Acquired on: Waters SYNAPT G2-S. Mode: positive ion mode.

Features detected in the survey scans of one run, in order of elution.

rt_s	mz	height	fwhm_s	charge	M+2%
574	373.232	2.7e3	12	-	-
574	487.361	1.9e3	32	1	-
574	301.075	1.7e3	141	-	-
574	114.067	1.6e3	98	-	-
574	187.126	1.4e3	93	-	-
574	735.520	1.1e3	17	-	-
574	319.261	9.9e2	28	-	-
574	337.104	8.4e2	80	-	-
574	664.517	7.0e2	24	1	-
574	547.363	6.1e2	25	-	-
574	609.359	5.9e2	28	-	-
574	329.229	5.3e2	65	-	-
574	284.817	5.1e2	37	-	-
574	148.112	5.0e2	126	-	-
574	229.155	5.0e2	76	-	-
574	258.822	4.5e2	64	-	-
574	187.094	4.3e2	85	-	-
574	621.270	3.9e2	60	-	-
574	305.159	3.4e2	40	-	-
574	753.348	2.6e2	44	-	-
574	100.076	2.4e2	41	-	-
578	371.256	3.1e3	20	-	-
578	353.209	1.8e3	15	-	-
578	261.110	1.3e3	101	-	-
578	207.110	7.7e2	105	-	-
578	339.249	6.9e2	20	-	-
578	204.124	6.6e2	28	-	-
578	162.113	5.2e2	112	-	-
578	285.131	4.8e2	121	-	-
578	533.219	4.7e2	109	-	-
578	241.178	4.2e2	45	-	-
578	104.071	3.9e2	129	-	-
578	352.802	3.6e2	57	-	-
578	180.904	3.4e2	68	-	-
578	216.126	3.3e2	36	-	-
578	308.206	2.5e2	28	-	-
583	184.889	1.9e3	65	-	-
583	383.275	8.5e2	25	-	-
583	185.115	7.9e2	137	-	-
583	415.284	6.6e2	15	-	-
583	257.134	6.0e2	32	-	-
583	421.232	4.9e2	43	-	-
583	216.923	4.8e2	65	-	-
583	174.082	4.3e2	100	-	-
583	352.810	4.3e2	28	-	-
583	179.118	4.0e2	224	-	-
583	245.138	3.8e2	35	-	-
583	166.085	3.7e2	96	-	-
583	236.998	3.7e2	45	-	-
583	587.249	2.9e2	45	-	-
586	200.863	1.7e3	60	-	-
586	199.181	1.4e3	104	-	-
586	360.243	1.4e3	152	-	-
586	216.837	1.3e3	53	-	-
586	369.261	8.6e2	20	-	-
586	213.146	7.7e2	267	-	-
586	230.248	7.6e2	163	-	-
586	336.838	7.2e2	45	-	-
586	325.234	6.7e2	33	-	-
586	232.811	6.5e2	52	-	-
586	247.166	5.3e2	116	-	-
586	603.408	4.7e2	28	-	-
586	320.865	4.5e2	32	-	-
586	167.080	4.3e2	164	-	-
586	399.248	3.9e2	60	-	-
586	515.354	3.4e2	20	-	-
586	277.106	3.3e2	32	-	-
586	124.076	2.6e2	40	-	-
586	488.786	2.6e2	53	-	-
591	273.094	2.1e3	252	-	-
591	427.301	1.1e3	33	-	-
591	236.167	8.2e2	109	-	-
591	471.329	7.3e2	35	-	-
591	284.822	6.4e2	51	-	-
591	445.167	5.1e2	117	-	-
591	195.124	4.8e2	48	-	-
591	239.089	4.6e2	126	-	-
591	637.246	4.1e2	117	-	-
591	250.868	4.0e2	101	-	-
591	274.169	3.6e2	28	-	-
591	414.214	3.0e2	33	-	-
591	284.330	2.5e2	28	-	-
591	181.096	2.2e2	33	-	-
594	215.126	2.4e3	249	-	-
594	224.029	7.6e2	97	-	-
594	121.040	3.9e2	51	-	-
594	250.178	3.9e2	52	-	-
594	817.667	3.5e2	36	-	-
594	134.097	3.4e2	68	-	-
594	300.791	3.2e2	45	-	-
594	179.130	2.7e2	40	-	-
599	501.376	2.6e3	15	-	-
599	473.322	1.9e3	25	-	-
599	171.150	1.7e3	133	-	-
599	368.871	6.8e2	135	-	-
599	229.068	6.1e2	92	-	-
599	151.098	5.4e2	45	-	-
599	252.876	5.4e2	57	-	-
599	178.122	4.7e2	112	-	-
599	190.134	4.2e2	187	-	-
599	362.152	3.7e2	32	-	-
599	309.207	3.1e2	23	-	-
599	342.855	3.1e2	20	-	-
603	243.121	9.6e2	124	-	-
603	289.125	9.4e2	96	-	-
603	136.022	7.6e2	84	-	-
603	303.106	6.5e2	28	-	-
603	190.098	4.1e2	71	-	-
603	705.129	1.8e2	15	-	-
606	279.093	1.7e3	272	-	-
606	179.064	1.3e3	240	-	-
606	331.209	6.4e2	61	-	-
606	137.071	6.1e2	85	-	-
606	401.142	4.5e2	91	-	-
606	653.285	3.9e2	56	-	-
606	221.163	3.6e2	104	-	-
606	259.079	3.3e2	45	-	-
606	588.805	3.1e2	56	-	-
606	373.218	3.0e2	88	-	-
606	577.245	3.0e2	172	-	-
606	391.157	2.3e2	36	-	-
611	284.295	1.9e3	33	-	-
611	361.146	1.8e3	249	-	-
611	201.074	1.1e3	176	-	-
611	318.124	5.2e2	89	-	-
611	401.211	3.5e2	20	-	-
611	207.123	3.2e2	40	-	-
614	257.136	1.2e3	261	-	-
614	315.178	7.9e2	185	-	-
614	471.364	4.4e2	20	-	-
614	609.258	3.6e2	105	-	-
614	294.938	3.5e2	56	-	-
614	831.689	2.3e2	28	-	-
619	449.199	5.7e2	68	-	-
619	493.223	4.2e2	88	-	-
619	631.114	3.6e2	23	-	-
619	178.098	3.6e2	76	-	-
619	163.124	3.5e2	168	-	-
619	182.190	3.2e2	40	-	-
619	370.868	2.8e2	89	-	-
622	261.131	1.0e3	160	-	-
622	557.093	6.8e2	109	-	-
622	666.819	6.3e2	28	-	-
622	283.223	4.3e2	31	-	-
622	203.129	4.1e2	80	-	-
622	380.899	3.5e2	64	-	-
622	725.296	2.7e2	56	-	-
622	360.362	1.8e2	28	-	-
627	317.120	2.9e3	248	-	-
627	779.150	8.6e2	44	1	-
627	650.850	4.9e2	44	-	-
627	305.157	4.3e2	163	-	-
627	782.143	4.0e2	28	-	-
627	244.922	3.8e2	36	-	-
627	155.155	3.6e2	88	-	-
627	126.078	3.5e2	151	-	-
627	505.170	3.2e2	68	-	-
627	498.901	3.1e2	48	-	-
627	313.161	3.1e2	72	-	-
627	277.103	3.0e2	40	-	-
627	520.820	2.9e2	25	-	-
627	232.170	2.6e2	73	-	-
627	536.165	2.2e2	25	-	-
631	524.359	1.7e3	20	-	-
631	705.503	1.3e3	23	-	-
631	137.108	1.1e3	227	-	-
631	301.162	7.1e2	80	-	-
631	164.082	3.9e2	31	-	-
631	758.221	3.6e2	40	-	-
631	153.112	2.8e2	23	-	-
631	217.146	2.6e2	23	-	-
634	582.861	7.9e2	107	-	-
634	441.353	7.4e2	15	-	-
634	572.832	2.9e2	56	-	-
634	681.267	2.8e2	40	-	-
634	172.097	2.6e2	48	-	-
639	705.134	1.8e3	25	-	-
639	397.327	6.4e2	16	-	-
639	153.103	5.0e2	149	-	-
639	283.225	5.0e2	112	-	-
639	337.107	4.7e2	20	-	-
639	347.131	4.2e2	236	-	-
639	719.521	4.1e2	48	-	-
639	504.844	3.5e2	77	-	-
639	179.128	3.4e2	48	-	-
639	245.116	3.1e2	28	-	-
639	210.087	2.2e2	40	-	-
642	705.129	3.1e3	21	1	41
642	684.200	2.6e3	16	1	48
642	280.096	5.3e2	35	-	-
642	561.368	5.1e2	25	-	-
642	259.115	3.5e2	84	-	-
642	181.111	3.0e2	56	-	-
642	199.095	2.8e2	48	-	-
642	174.090	2.2e2	20	-	-
642	750.771	2.1e2	31	-	-
642	546.830	2.0e2	28	-	-
647	638.212	1.9e3	13	-	-
647	166.134	4.3e2	79	-	-
647	266.840	2.2e2	44	-	-
